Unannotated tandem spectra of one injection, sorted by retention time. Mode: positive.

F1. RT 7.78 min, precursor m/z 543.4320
Low (≤ 15 %): 157.0738	158.0582	527.4186	146.0619	177.0669	525.4230	193.0945	189.0769	191.0796	192.0887	175.0951	541.4033	262.2448	173.0751	177.0818	204.0923	158.0713	175.9343	497.3961	160.0738	191.0910	147.0678	471.3235. Mid (15–50 %): 174.0563	525.4500	526.4412	175.0625. High (> 50 %): 176.0718.

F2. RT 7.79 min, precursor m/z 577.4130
Low (≤ 15 %): 251.1440	105.0706	197.1318	280.1805	159.0773	119.0838	209.1358	541.3989	175.1470	185.0950	147.1181	146.0710	251.1862	223.1091	131.0831	277.1610	129.0654	277.2469	145.1021	171.0794	106.0710. Mid (15–50 %): 145.0645	560.4172	281.1887	133.0634	561.4218. High (> 50 %): 279.1732	559.4136.

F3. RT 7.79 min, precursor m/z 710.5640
Low (≤ 15 %): 277.2767	259.2487	259.2376	533.5071	260.2449	362.2951	284.2690	272.2622	549.5104	277.2592	368.3166	548.5005	692.6411	294.2748	273.2689	310.2664	518.4315	278.2719	56.0493	272.2472	671.5144	294.2918	148.1253	351.3051. Mid (15–50 %): 532.5125	531.4951. High (> 50 %): 276.2699	530.4916.

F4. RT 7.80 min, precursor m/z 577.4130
Low (≤ 15 %): 263.1835	297.1908	197.0989	251.1440	280.1841	147.0804	561.4004	561.4235	133.0599	159.0807	105.0709	135.1221	171.1209	282.1922	276.2672	91.0564	121.1006	171.0848	559.3887	129.0677	112.0843	321.2630. Mid (15–50 %): 559.4204	145.0645	212.0790	281.1941. High (> 50 %): 279.1750	560.4135.

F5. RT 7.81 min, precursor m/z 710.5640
Low (≤ 15 %): 259.2504	368.3082	294.2792	548.5062	368.3316	259.2338	675.6325	338.2902	531.5004	194.1854	162.0922	369.3106	539.2725	518.4974	443.2153	261.2506	245.2265	249.0432	608.4042	177.1575	149.1347	369.3361. Mid (15–50 %): 277.2705	692.6533	532.5051	272.2586. High (> 50 %): 276.2675	530.4870.

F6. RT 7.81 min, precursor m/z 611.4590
Low (≤ 15 %): 593.4563	249.1622	561.4300	594.4580	295.1696	145.0640	249.1293	278.1606	241.1587	562.4316	207.1159	221.1340	310.1833	145.1023	197.0973	239.1413	175.0760	250.1656	250.1318	327.2002	193.0995	281.1508	533.4337	221.0964	281.1845. Mid (15–50 %): 277.1585	309.1832. High (> 50 %): 611.4667.

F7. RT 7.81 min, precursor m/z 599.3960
Low (≤ 15 %): 186.0658	265.2511	505.4237	97.1056	569.4576	151.1423	321.2798	201.1252	381.2060	545.5104	582.4286	105.0720	212.0705	545.4781	312.2044	154.1363	145.0645	311.2065	81.0729	339.2970	119.0861	91.0571	209.1293	415.2387	509.3940	375.3204	527.4860. High (> 50 %): 599.4012.

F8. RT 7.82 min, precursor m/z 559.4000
Low (≤ 15 %): 280.1818	109.1031	427.7490	279.1818	161.0960	235.1100	229.1902	282.2008	171.0660	159.1149	382.2664. Mid (15–50 %): 173.0928	335.2648	147.1153	249.1391	131.0519	145.0627	278.1565	157.0671	235.1474	263.2445	183.0792	133.0581	249.1273	221.1372	105.0747	264.1749. High (> 50 %): 281.1902.

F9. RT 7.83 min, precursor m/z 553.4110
Low (≤ 15 %): 195.1161	209.0945	315.1811	224.1190	184.0882	199.1185	81.0707	145.0629	266.1718	222.1368	93.0711	137.0947	173.0916	458.2898	183.1132	241.1601	238.1364	536.4199	242.1310. Mid (15–50 %): 553.4167	280.1779	535.4121	269.1741	261.1597	195.0811	251.1483. High (> 50 %): 279.1762	297.1870.

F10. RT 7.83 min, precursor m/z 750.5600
Mid (15–50 %): 672.5454	710.4979	664.4210	236.1084	429.1778	459.3263	199.1650	420.0929	734.6105	703.0298	749.0204. High (> 50 %): 516.2921	502.3321	306.1651	178.0215	223.1693	637.4656	666.3586	337.2786	345.2589	247.1544	579.3734.

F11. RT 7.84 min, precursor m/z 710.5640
Mid (15–50 %): 365.2210	664.4541	496.2600	497.7903	530.5038	551.3384	543.4113	657.6461	196.1381	293.1941	703.4433	294.2769	297.1192	695.5186	276.2725	668.5113	612.2894	321.1016	563.4467	672.4417	126.9649	692.6216	382.2729. High (> 50 %): 668.4822	611.4556	611.4797	693.6620	474.3890.

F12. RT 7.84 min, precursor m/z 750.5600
Low (≤ 15 %): 473.2255	714.1599. Mid (15–50 %): 179.1416	160.0858	717.4811	711.4889	720.4496	317.2443	603.4246	669.4193	170.0957	616.4073	710.4829	221.0947	668.4497	519.4035	228.0612	593.2820	712.4662	502.3198	590.1760. High (> 50 %): 750.5632	313.2762	614.5118.

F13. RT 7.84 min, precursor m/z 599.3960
Low (≤ 15 %): 174.1367	263.2302	351.8469	558.4998	471.4212	265.2564	344.2932	135.1134	137.0588	335.2928	133.1071	527.4667	583.5608	287.1912	297.1858	278.2199. Mid (15–50 %): 265.1604	580.4398	95.0820	135.0855	545.5005	555.4650	381.3553	355.3127	517.4561	555.4464	327.1859. High (> 50 %): 599.3969.

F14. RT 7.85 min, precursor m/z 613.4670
Low (≤ 15 %): 209.1333	241.1575	595.4647	239.1466	494.4012	171.0805	250.1303	281.1541	242.1607	295.1797	135.0828	155.0862. Mid (15–50 %): 296.1730	309.1833	295.1658	562.4346	310.1802	250.1655	249.1656	249.1313	310.1949	222.1332	611.4714	145.0665. High (> 50 %): 613.4714	594.4591	277.1562	278.1597.

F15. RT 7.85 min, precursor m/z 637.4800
Low (≤ 15 %): 599.4722	337.2620	587.4427	281.1492	559.4395	200.1205	203.0796	601.5010	133.0991	179.0839	235.1139	587.4629	593.4766	181.0636	300.2903	180.0821	81.0695	165.0876	166.1638. Mid (15–50 %): 309.1802	249.1306	622.6056	239.1480	619.4753	221.1409	339.2859	295.1708. High (> 50 %): 637.4797.

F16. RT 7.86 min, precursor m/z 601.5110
Low (≤ 15 %): 567.4703	159.1090	316.1954	113.1104	177.1605	545.4860	175.1475	335.3033	319.2742	245.2225	270.0924	111.0775	550.4363. Mid (15–50 %): 527.4823	135.1218	563.4178	281.2159	262.2599. High (> 50 %): 601.5112.

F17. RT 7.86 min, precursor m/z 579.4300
Mid (15–50 %): 279.1694	308.2557	250.2190	211.1486	544.4070	221.1353	131.0849	185.1311	119.0883	239.1430	560.1276	145.0644	562.4315	269.1844	159.1188	297.1847	534.4370	207.1113	141.0688	562.4083	173.1007	332.2670	348.3065	107.0455	259.1239	545.4065. High (> 50 %): 281.1932	561.4321.

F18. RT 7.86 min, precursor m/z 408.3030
Mid (15–50 %): 277.1879	243.0155	252.1911	105.0756	197.1276	211.1465	251.1902	196.1212	213.0973	265.1945	176.1149	201.1537	244.2132	284.2068	226.0272	157.1008. High (> 50 %): 283.2068.

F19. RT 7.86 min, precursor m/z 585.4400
Low (≤ 15 %): 335.9414	237.1237	281.1797	163.0763	217.1699	535.4153	281.2053	187.1060	235.1698	221.1395	329.2042. Mid (15–50 %): 251.1752	251.1322	568.4471	181.1022	135.0855	269.1834	159.1205	311.1893	297.1797	237.1587	567.4326	155.1165	205.1009	235.1322. High (> 50 %): 279.1740	311.2009	283.1750.

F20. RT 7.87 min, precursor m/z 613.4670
Mid (15–50 %): 296.1727	146.0670	279.1630	249.1666	295.1656	145.0650	562.4329	310.1882	145.1023	250.1735	534.4377	221.1355	197.0904	252.1809	223.1528	563.4412	181.0953	194.1066	235.1132	117.0654	240.1414	263.1384. High (> 50 %): 277.1604	594.4583	250.1301	309.1861	278.1621	249.1311.

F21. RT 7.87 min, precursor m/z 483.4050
Low (≤ 15 %): 133.0856	466.4187	142.1216. High (> 50 %): 144.0803.

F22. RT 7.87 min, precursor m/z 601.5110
Low (≤ 15 %): 245.2167	263.2328	419.3498	337.2811	563.4150	105.0681	351.2512	121.1019	276.2708	250.2371	586.5737	89.0292	343.3356	222.1859	545.4868	515.4461	395.2200	563.4841	298.1813	272.2018	109.0964	153.1274	374.3502	163.1498. High (> 50 %): 601.5125.

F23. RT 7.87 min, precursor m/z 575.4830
Mid (15–50 %): 322.1749	227.1907	461.3190	163.1115	535.4695	197.1199	57.0663	97.1037	145.0598	175.1501	177.1519	297.1899	521.4118	281.1786	131.0890	221.0908. High (> 50 %): 281.1987	145.0961	560.4253	279.1664	320.2583	264.2290	125.1289	289.1533	262.2533	535.3666	169.1030	543.4133.

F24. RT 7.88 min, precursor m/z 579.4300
Low (≤ 15 %): 83.0506	187.1533	201.1683	413.3467. Mid (15–50 %): 173.0968	145.0636	145.1076	534.4340	225.1619	543.4265	242.0792	254.1937	117.0709	213.1244	157.1097	564.1422	263.1393	183.1203	297.1883	253.1581	235.1566	133.1033	543.4489	239.1391	282.2035. High (> 50 %): 561.4266	281.1875	562.4291.

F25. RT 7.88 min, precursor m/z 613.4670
Mid (15–50 %): 221.1367	309.1829	242.1557	249.1651	594.4271	250.1334	269.1741	277.2126	91.0508	250.1625	81.0679	223.1361	313.2696	239.1527	611.4590	561.4122	119.0827	158.1064	113.0873	564.4414. High (> 50 %): 277.1555	296.1717	278.1603	310.1856	594.4575	145.0672	327.2080	207.1197.

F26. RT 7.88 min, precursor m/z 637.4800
Low (≤ 15 %): 619.4401	171.1101	143.0838	185.1022	288.1023	510.0005	147.1031	604.6045	607.4641	221.1370	618.3418	235.1127	619.5176	620.3438	490.4025. Mid (15–50 %): 339.2877	601.5245	337.2756	577.4545	282.2838	247.2481	277.1667	93.0667	199.0645	143.0944	370.2733. High (> 50 %): 622.6273	637.4793.

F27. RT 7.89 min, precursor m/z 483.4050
Low (≤ 15 %): 442.3756	133.0887	367.3368. Mid (15–50 %): 465.3408	377.1695	177.1147	174.0550	204.1391	97.0277	144.0724	193.0955. High (> 50 %): 144.0824	483.4107.

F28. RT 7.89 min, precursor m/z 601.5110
Mid (15–50 %): 268.1829	248.2446	569.4312	237.1614	280.2612	425.3749	105.0611	264.2328	123.1237	265.2538	286.2173	303.2252	189.1629	230.1282	263.2328	189.0742	303.2378. High (> 50 %): 563.4286	175.1394	67.0529	160.0766	153.1749	339.2918	565.1965	141.1288	505.3638	150.1368	527.4647.

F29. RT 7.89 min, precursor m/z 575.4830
Mid (15–50 %): 558.5316	170.9987	299.1835	131.0460	299.2377	280.1818	251.1329	245.2257	216.0956	336.1675	560.4489	560.4960	262.2321	267.1823	279.1755	187.1069	337.2567	207.1132	247.2376	280.2601	398.1054	314.2866	535.6876	542.4158. High (> 50 %): 113.0948	241.1721	143.1033	560.4100.

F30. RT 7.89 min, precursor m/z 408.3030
Low (≤ 15 %): 197.1355	134.1089	252.1808	159.0769	291.2083	253.1977	367.2870	217.1986	137.0902	362.2827	395.3271	181.0576	163.1510. Mid (15–50 %): 173.0984	393.3067	375.3000	369.2034	393.3270	251.1780	227.1440	281.1783	327.1541	187.1073	157.0965	281.1962. High (> 50 %): 283.2057	188.1178	282.1899.

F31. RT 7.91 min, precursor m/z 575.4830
Mid (15–50 %): 560.4221	237.1443	298.2853	55.0561	319.2666	262.2522	294.1943	492.1106	123.1181	145.0705	537.4117	165.0685	281.1865	343.2680	171.0801	449.3378	201.1615. High (> 50 %): 160.0830	341.2436	535.3983	534.4445	81.0682	209.0922	117.0676	557.3840	263.2375	318.0944	393.3691.

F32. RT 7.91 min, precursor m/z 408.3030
Mid (15–50 %): 133.0985	187.0999	393.3369	394.3204	189.1333	267.1644	201.1287	211.1570	121.1019	227.1460	228.1498	251.1687	144.0903	143.0835	211.1451	328.2267	197.1267	175.1142	253.1972. High (> 50 %): 188.1184	283.2074	251.1841	187.1139	393.3208	282.1961	283.1942	393.3020	173.0968.

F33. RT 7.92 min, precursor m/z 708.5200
Low (≤ 15 %): 496.2688	665.4576	609.3972	669.4602	553.3501	553.3295	687.4719	692.6563	670.4684	608.5452. Mid (15–50 %): 664.4566	495.2652	552.3304. High (> 50 %): 607.3920	663.4536	551.3275	608.3934.

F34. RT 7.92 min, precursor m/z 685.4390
Low (≤ 15 %): 162.0867	505.2517	295.1228	337.2691	282.2794	675.4402	109.0981	300.2864	339.2961	155.1061	278.1052	617.5356	649.4882	255.0958	342.0140	199.1377	675.4652	324.9638	313.2585	165.0213	670.5771. Mid (15–50 %): 147.0729	673.4327	341.0121	177.1118	429.1018	605.3591. High (> 50 %): 685.4309.

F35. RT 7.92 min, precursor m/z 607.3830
Low (≤ 15 %): 440.2032	553.3364	497.2656	383.1402	242.1107	592.5656	337.2978	277.2176. Mid (15–50 %): 496.2676	552.3300	439.2075. High (> 50 %): 495.2630	551.3282.

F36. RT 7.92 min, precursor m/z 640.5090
Low (≤ 15 %): 360.2611	359.2622	622.6129	282.2735	303.2323	622.5890	598.4501	306.0551	282.2629	260.1696	624.6110. High (> 50 %): 640.5001.

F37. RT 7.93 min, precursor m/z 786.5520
Low (≤ 15 %): 185.0709	495.2850	496.2746	771.9239	609.4041	609.3751	786.5434	552.5564	611.4786	313.2668	608.4249	620.5172	575.4023	159.1213	320.1085	551.4680	728.5727	665.4599. Mid (15–50 %): 184.0737	664.4572	608.3925	495.2611	553.3362. High (> 50 %): 607.3912	551.3269	124.0883	663.4565	552.3295.

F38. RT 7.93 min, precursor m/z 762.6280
Low (≤ 15 %): 101.0702	343.0206	457.2323	557.4022	607.4003	748.9783	270.1847	356.1826	59.0600	184.0744	376.3134	482.3757	206.1127	176.0775	282.0456	500.4038	580.4291	221.0897	225.0497	759.8092	313.2819	386.1771	496.2769	663.4393	432.0998	510.3991. Mid (15–50 %): 102.1271. High (> 50 %): 762.6171.

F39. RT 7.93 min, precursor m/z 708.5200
Low (≤ 15 %): 665.4567	609.3948	669.4588	496.2609	496.2807	553.3320	670.4612	666.4670. Mid (15–50 %): 608.3969	664.4594	552.3320	495.2631. High (> 50 %): 607.3912	663.4536	551.3278.

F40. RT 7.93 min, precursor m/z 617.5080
Low (≤ 15 %): 599.5090	543.4762	600.5037	525.4708	335.2647	526.4679	336.2592	203.1825	339.2887	354.2594	519.3973	505.4048	325.2715	338.2772	353.2935	173.1292	281.2370	544.4937	229.1869	239.1779	337.2647	369.3264	477.3408	601.5244	575.4059	219.2111	160.1238. High (> 50 %): 617.5129.

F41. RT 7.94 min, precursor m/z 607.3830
Low (≤ 15 %): 497.2678	553.3292	383.1354	355.0726. Mid (15–50 %): 496.2704	551.3268	552.3338	439.2014. High (> 50 %): 495.2659.

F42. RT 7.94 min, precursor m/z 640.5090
Mid (15–50 %): 638.3154	337.2741	303.2333	624.6277	623.4908	604.5898	160.0864. High (> 50 %): 622.6152	359.2487	622.5783.

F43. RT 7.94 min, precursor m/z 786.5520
Low (≤ 15 %): 698.5480	319.1677	666.5319	609.4249	496.2542	700.5619	722.5319	187.0755	465.3073	607.4987	508.3532	87.1034	186.0773	246.2353	183.9394. Mid (15–50 %): 608.3823	607.4080	664.4677	185.0763	552.3199	664.4319	608.4087. High (> 50 %): 663.4545	551.3257	124.0876	607.3765	184.0731	495.2662.

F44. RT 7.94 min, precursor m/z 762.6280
Low (≤ 15 %): 262.2514	184.0718	480.3719	507.2547	213.1593	664.4753	498.3651	663.6172	236.1463	445.1354	501.4092	260.2108	293.2142	266.1987	281.1930	359.0630	409.1989	607.3839	672.6971	389.2483	507.0866	722.4456	742.0399	480.3529	345.2393	461.2819. Mid (15–50 %): 102.1281. High (> 50 %): 762.6191.

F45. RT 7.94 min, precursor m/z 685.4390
Low (≤ 15 %): 652.4833	432.0910	430.0912	668.4861	335.1537	683.5007	350.2828	144.9667	337.1624	666.6392	149.1246	615.4978	170.9932	222.0875	151.0670	643.4329	463.1996	341.0140	675.4315	611.5462	243.0205	352.1410	209.0089	297.1131	184.0646	281.0474. Mid (15–50 %): 337.2722. High (> 50 %): 685.4329.

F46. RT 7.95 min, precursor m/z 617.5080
Low (≤ 15 %): 600.5079	525.4636	543.4713	261.2180	339.2816	81.0730	601.4929	187.1449	505.4356	165.1174	121.1023	491.4030	544.4752	391.3127	249.2626	278.1236	266.2160	401.3756	527.4875	459.3685	325.2736	147.1173	161.1340	503.3755	303.2630	339.2967. Mid (15–50 %): 599.5016. High (> 50 %): 617.5134.

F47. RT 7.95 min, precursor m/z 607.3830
Low (≤ 15 %): 552.3484	497.2687	553.3292	383.1501. Mid (15–50 %): 496.2692	552.3269	439.2056	607.3837. High (> 50 %): 495.2663	551.3276.

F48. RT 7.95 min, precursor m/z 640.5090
Low (≤ 15 %): 359.2568	210.0887	622.6158	303.2287	337.2845	418.1839	360.2545. High (> 50 %): 640.5009.

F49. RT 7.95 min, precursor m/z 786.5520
Low (≤ 15 %): 663.4833	185.0760	551.3653	553.3390	786.5577	665.4598	698.5389	186.0759	124.0641	338.2762	552.2647	87.1021	528.2565	187.0789	125.0852. Mid (15–50 %): 608.3924	184.0738	664.4559	551.3394	552.3444	607.3613	551.3152	496.2649	495.2578	552.3287. High (> 50 %): 607.3921	663.4478	124.0866.

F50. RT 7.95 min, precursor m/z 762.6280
Low (≤ 15 %): 396.2141	672.5182	700.4574	719.2594	299.1996	205.0700	616.4865	676.5168	393.0789	223.0675	343.1750	498.3810	467.3805	483.3839	746.5620	101.0704	75.0450	745.6028	283.0458	745.6806	431.0797	184.0646	150.1379	243.1917	432.0909	663.4244. Mid (15–50 %): 102.1258. High (> 50 %): 762.6277.

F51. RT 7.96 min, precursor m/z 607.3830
Low (≤ 15 %): 439.2038	551.2947	552.3568	553.3350	497.2734	440.2083	383.1432. Mid (15–50 %): 496.2693	552.3270	607.3907. High (> 50 %): 495.2656	551.3278.

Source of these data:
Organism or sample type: Lecanicillium psalliotae
MS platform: Xevo TQ MS
Strain: H35
Medium: coffee
Data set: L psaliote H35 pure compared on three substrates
